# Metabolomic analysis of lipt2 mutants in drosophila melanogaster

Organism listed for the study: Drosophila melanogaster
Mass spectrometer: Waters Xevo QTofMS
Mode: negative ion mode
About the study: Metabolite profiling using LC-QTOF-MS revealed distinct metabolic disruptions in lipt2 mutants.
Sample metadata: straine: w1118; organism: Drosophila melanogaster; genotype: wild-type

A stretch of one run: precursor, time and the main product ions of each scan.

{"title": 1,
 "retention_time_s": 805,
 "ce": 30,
 "mz_values": [59.02, 60.03, 89.03, 92.93, 94.92, 100.93, 102.95, 104.95, 108.90, 112.99, 119.08, 127.00, 130.94, 141.02, 158.12, 169.00, 181.07, 189.06],
 "intensity_values": [100, 10, 18, 23, 28, 31, 26, 10, 26, 13, 31, 21, 13, 26, 10, 13, 15, 33]}

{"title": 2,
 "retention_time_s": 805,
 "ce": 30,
 "mz_values": [59.02, 92.93, 94.93, 101.03, 102.96, 108.90, 110.91, 116.96, 119.09, 127.00, 141.01, 142.98, 156.99, 163.08, 168.99, 181.07, 189.06, 219.03],
 "intensity_values": [100, 48, 30, 17, 43, 22, 17, 17, 43, 22, 74, 23, 22, 35, 22, 17, 39, 17]}

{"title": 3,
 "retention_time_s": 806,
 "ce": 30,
 "mz_values": [59.01, 89.02, 92.93, 94.92, 99.93, 100.93, 102.96, 108.90, 110.90, 112.98, 116.97, 119.08, 127.00, 141.02, 163.08, 168.98, 181.07, 316.72],
 "intensity_values": [100, 19, 48, 19, 17, 24, 19, 26, 16, 19, 19, 42, 27, 64, 22, 26, 13, 16]}

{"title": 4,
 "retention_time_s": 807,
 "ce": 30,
 "mz_values": [59.02, 70.95, 89.02, 92.92, 94.93, 100.93, 102.96, 108.90, 110.91, 112.99, 116.92, 116.97, 119.09, 126.99, 130.95, 141.02, 181.08, 189.06],
 "intensity_values": [100, 12, 12, 35, 38, 24, 26, 32, 12, 18, 12, 15, 29, 13, 15, 53, 23, 15]}

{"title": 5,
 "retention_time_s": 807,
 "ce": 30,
 "mz_values": [59.02, 60.02, 72.94, 89.02, 92.93, 94.93, 100.93, 102.96, 108.90, 110.91, 119.10, 127.00, 141.01, 157.00, 159.10, 168.98, 235.07, 334.71],
 "intensity_values": [100, 9, 12, 12, 12, 38, 38, 9, 15, 15, 15, 17, 35, 20, 13, 15, 12, 12]}

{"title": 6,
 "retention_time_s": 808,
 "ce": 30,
 "mz_values": [59.01, 70.95, 92.93, 94.92, 100.94, 101.02, 102.96, 108.91, 110.90, 113.00, 116.97, 130.94, 141.01, 157.00, 159.10, 181.06, 217.06, 233.04],
 "intensity_values": [100, 17, 43, 13, 13, 13, 26, 53, 17, 17, 13, 17, 53, 17, 26, 19, 19, 20]}

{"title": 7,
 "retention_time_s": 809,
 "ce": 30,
 "mz_values": [59.02, 72.95, 89.03, 92.93, 94.93, 96.92, 100.93, 102.96, 108.90, 110.90, 112.99, 119.08, 127.00, 141.02, 156.99, 159.10, 181.06, 189.05],
 "intensity_values": [100, 19, 30, 65, 38, 15, 62, 15, 27, 26, 19, 19, 19, 42, 18, 57, 19, 27]}

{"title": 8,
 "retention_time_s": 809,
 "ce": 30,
 "mz_values": [59.02, 71.02, 92.92, 94.93, 100.94, 102.96, 104.96, 108.91, 116.97, 118.93, 119.09, 127.00, 132.94, 141.01, 157.00, 159.10, 181.06, 191.04],
 "intensity_values": [100, 16, 19, 26, 42, 23, 19, 44, 16, 26, 16, 29, 16, 40, 16, 45, 13, 32]}

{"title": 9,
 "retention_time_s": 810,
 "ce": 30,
 "mz_values": [59.02, 70.95, 71.02, 92.92, 94.92, 100.94, 101.01, 102.96, 108.90, 110.90, 127.00, 128.11, 141.01, 156.99, 159.10, 168.98, 191.03, 217.06],
 "intensity_values": [100, 16, 11, 26, 23, 21, 11, 24, 21, 11, 20, 11, 32, 24, 21, 13, 24, 13]}

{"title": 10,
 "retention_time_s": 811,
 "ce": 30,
 "mz_values": [59.02, 70.94, 71.01, 92.93, 94.93, 100.94, 101.02, 102.96, 104.96, 108.90, 110.89, 112.98, 120.93, 123.04, 126.99, 132.94, 141.02, 191.03],
 "intensity_values": [100, 19, 26, 74, 26, 26, 19, 41, 22, 41, 22, 22, 20, 15, 37, 22, 33, 20]}

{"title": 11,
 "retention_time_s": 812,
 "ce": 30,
 "mz_values": [59.02, 70.94, 92.93, 94.93, 96.92, 102.96, 104.95, 108.90, 110.90, 112.98, 115.07, 116.97, 118.94, 119.08, 127.00, 141.02, 189.05, 191.04],
 "intensity_values": [100, 11, 29, 22, 16, 29, 11, 27, 16, 19, 11, 15, 16, 16, 16, 45, 13, 36]}

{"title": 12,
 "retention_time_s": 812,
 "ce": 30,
 "mz_values": [59.02, 81.04, 89.03, 92.93, 94.93, 100.93, 102.96, 108.91, 110.90, 113.00, 127.00, 141.02, 147.04, 149.03, 157.00, 191.04, 217.05, 258.76],
 "intensity_values": [100, 18, 14, 40, 25, 25, 20, 20, 22, 22, 22, 29, 22, 18, 19, 43, 25, 18]}

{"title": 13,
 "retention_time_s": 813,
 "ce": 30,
 "mz_values": [59.02, 89.02, 92.93, 94.93, 99.93, 100.93, 101.02, 102.96, 108.91, 110.90, 112.99, 115.07, 116.97, 118.93, 119.04, 127.00, 141.01, 191.03],
 "intensity_values": [100, 19, 30, 34, 19, 26, 15, 31, 28, 25, 19, 15, 22, 15, 19, 22, 60, 67]}

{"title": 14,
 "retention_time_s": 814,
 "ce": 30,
 "mz_values": [59.01, 70.95, 72.94, 92.93, 94.93, 98.03, 100.94, 101.02, 102.96, 108.91, 112.99, 116.97, 127.00, 141.02, 142.98, 156.99, 191.04, 217.05],
 "intensity_values": [100, 15, 15, 44, 31, 15, 19, 23, 25, 31, 25, 23, 31, 35, 27, 19, 69, 15]}

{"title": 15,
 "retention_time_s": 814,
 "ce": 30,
 "mz_values": [59.02, 72.95, 92.93, 94.93, 100.93, 101.93, 102.96, 108.90, 110.90, 112.98, 116.97, 118.95, 127.00, 141.01, 142.97, 156.99, 191.04, 265.26],
 "intensity_values": [100, 15, 65, 46, 15, 15, 35, 31, 23, 31, 15, 15, 42, 55, 27, 31, 39, 23]}

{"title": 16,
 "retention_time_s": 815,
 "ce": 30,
 "mz_values": [59.01, 60.02, 87.01, 88.08, 92.93, 94.93, 100.93, 102.95, 108.90, 112.98, 116.97, 118.92, 127.00, 141.02, 156.99, 191.02, 217.04, 318.71],
 "intensity_values": [100, 14, 11, 11, 28, 43, 43, 25, 43, 19, 11, 14, 18, 57, 21, 21, 14, 14]}

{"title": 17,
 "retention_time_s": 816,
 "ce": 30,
 "mz_values": [59.02, 69.00, 70.95, 92.93, 94.92, 100.93, 101.02, 102.96, 108.91, 110.90, 112.98, 118.96, 119.03, 126.99, 141.02, 166.10, 181.07, 191.04],
 "intensity_values": [100, 11, 11, 44, 15, 33, 28, 30, 32, 19, 15, 14, 15, 23, 44, 15, 15, 22]}

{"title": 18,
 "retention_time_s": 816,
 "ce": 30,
 "mz_values": [59.02, 71.01, 71.05, 92.93, 94.93, 100.93, 102.96, 108.90, 110.90, 111.07, 112.99, 114.06, 118.94, 127.00, 141.02, 142.97, 191.02, 265.27],
 "intensity_values": [100, 11, 8, 29, 34, 16, 24, 21, 15, 8, 13, 8, 8, 18, 26, 11, 24, 18]}

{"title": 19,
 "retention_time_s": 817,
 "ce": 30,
 "mz_values": [59.01, 87.01, 89.02, 92.93, 94.92, 100.93, 102.95, 104.95, 108.91, 112.98, 116.98, 118.94, 127.00, 130.94, 141.01, 156.11, 157.00, 191.05],
 "intensity_values": [100, 15, 17, 70, 35, 43, 48, 22, 22, 39, 17, 19, 43, 17, 61, 17, 17, 22]}

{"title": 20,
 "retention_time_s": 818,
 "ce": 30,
 "mz_values": [59.02, 71.02, 73.03, 89.02, 92.93, 94.93, 100.93, 102.96, 108.90, 110.91, 112.98, 118.93, 127.00, 141.02, 142.98, 149.03, 156.99, 191.03],
 "intensity_values": [100, 14, 14, 23, 37, 37, 32, 28, 32, 41, 14, 28, 46, 46, 18, 18, 18, 37]}

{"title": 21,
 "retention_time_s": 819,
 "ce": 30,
 "mz_values": [59.01, 72.94, 92.93, 94.92, 100.93, 101.02, 102.96, 108.90, 110.90, 113.02, 116.97, 118.93, 127.00, 128.96, 141.01, 156.99, 181.08, 341.12],
 "intensity_values": [100, 10, 52, 24, 34, 24, 42, 34, 18, 12, 17, 17, 31, 17, 17, 32, 17, 17]}

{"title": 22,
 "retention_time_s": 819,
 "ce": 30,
 "mz_values": [59.01, 70.95, 92.93, 94.93, 100.93, 102.95, 108.90, 112.98, 118.93, 127.00, 132.94, 137.05, 141.02, 156.99, 169.00, 179.07, 191.02, 300.75],
 "intensity_values": [100, 11, 37, 36, 26, 41, 22, 21, 15, 19, 15, 15, 37, 26, 15, 15, 33, 15]}

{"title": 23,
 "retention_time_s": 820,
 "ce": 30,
 "mz_values": [59.01, 73.03, 87.01, 92.93, 94.93, 100.94, 102.95, 108.89, 112.98, 127.01, 128.96, 141.01, 142.98, 156.99, 157.10, 210.10, 300.76, 324.75],
 "intensity_values": [100, 15, 11, 29, 24, 35, 27, 14, 26, 35, 11, 35, 14, 16, 11, 11, 11, 11]}

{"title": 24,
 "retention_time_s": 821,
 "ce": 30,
 "mz_values": [59.02, 70.94, 73.03, 89.03, 92.93, 100.93, 102.96, 108.91, 112.98, 116.97, 127.00, 141.02, 142.98, 156.09, 156.99, 181.07, 191.04, 217.02],
 "intensity_values": [100, 12, 22, 16, 31, 37, 31, 34, 34, 23, 41, 44, 16, 12, 25, 16, 16, 12]}

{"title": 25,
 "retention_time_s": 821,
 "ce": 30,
 "mz_values": [59.01, 60.02, 92.93, 94.93, 102.96, 104.96, 108.89, 110.91, 112.98, 115.02, 128.96, 130.95, 141.02, 142.98, 156.10, 156.98, 157.01, 217.05],
 "intensity_values": [100, 18, 73, 27, 25, 23, 27, 23, 45, 18, 18, 18, 44, 32, 18, 15, 21, 27]}

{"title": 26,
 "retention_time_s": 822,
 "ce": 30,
 "mz_values": [59.01, 68.99, 70.95, 71.02, 78.95, 87.01, 92.93, 94.92, 96.92, 100.07, 100.93, 108.90, 112.99, 127.00, 141.02, 142.98, 156.10, 217.04],
 "intensity_values": [100, 9, 9, 14, 9, 11, 36, 23, 9, 9, 26, 14, 13, 37, 17, 9, 11, 20]}

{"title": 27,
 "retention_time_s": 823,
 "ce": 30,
 "mz_values": [59.01, 69.00, 73.03, 92.93, 94.93, 100.93, 102.96, 108.91, 112.99, 118.93, 127.00, 141.01, 142.98, 156.10, 164.07, 168.98, 181.07, 217.04],
 "intensity_values": [100, 17, 13, 39, 22, 39, 43, 17, 28, 22, 57, 35, 26, 13, 17, 17, 26, 64]}

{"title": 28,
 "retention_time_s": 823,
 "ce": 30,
 "mz_values": [59.01, 70.95, 92.93, 94.92, 96.93, 100.93, 102.96, 104.95, 108.90, 110.90, 112.98, 116.98, 127.00, 130.94, 141.01, 142.97, 191.04, 217.05],
 "intensity_values": [100, 11, 46, 14, 14, 32, 25, 25, 27, 18, 33, 14, 31, 14, 53, 18, 14, 71]}

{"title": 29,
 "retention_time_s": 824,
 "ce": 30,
 "mz_values": [59.02, 89.03, 92.93, 94.93, 97.07, 100.93, 102.96, 108.90, 110.90, 112.98, 118.93, 127.00, 141.01, 142.97, 156.99, 168.99, 217.04, 294.11],
 "intensity_values": [100, 15, 26, 40, 15, 41, 44, 22, 19, 41, 18, 25, 44, 19, 37, 19, 51, 19]}

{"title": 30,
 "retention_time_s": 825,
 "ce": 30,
 "mz_values": [59.02, 68.99, 73.03, 89.03, 92.93, 94.92, 96.96, 99.05, 100.92, 108.90, 110.90, 112.98, 118.93, 127.00, 128.95, 141.02, 157.00, 217.05],
 "intensity_values": [100, 12, 12, 27, 55, 30, 12, 12, 12, 20, 29, 30, 20, 29, 16, 47, 20, 33]}
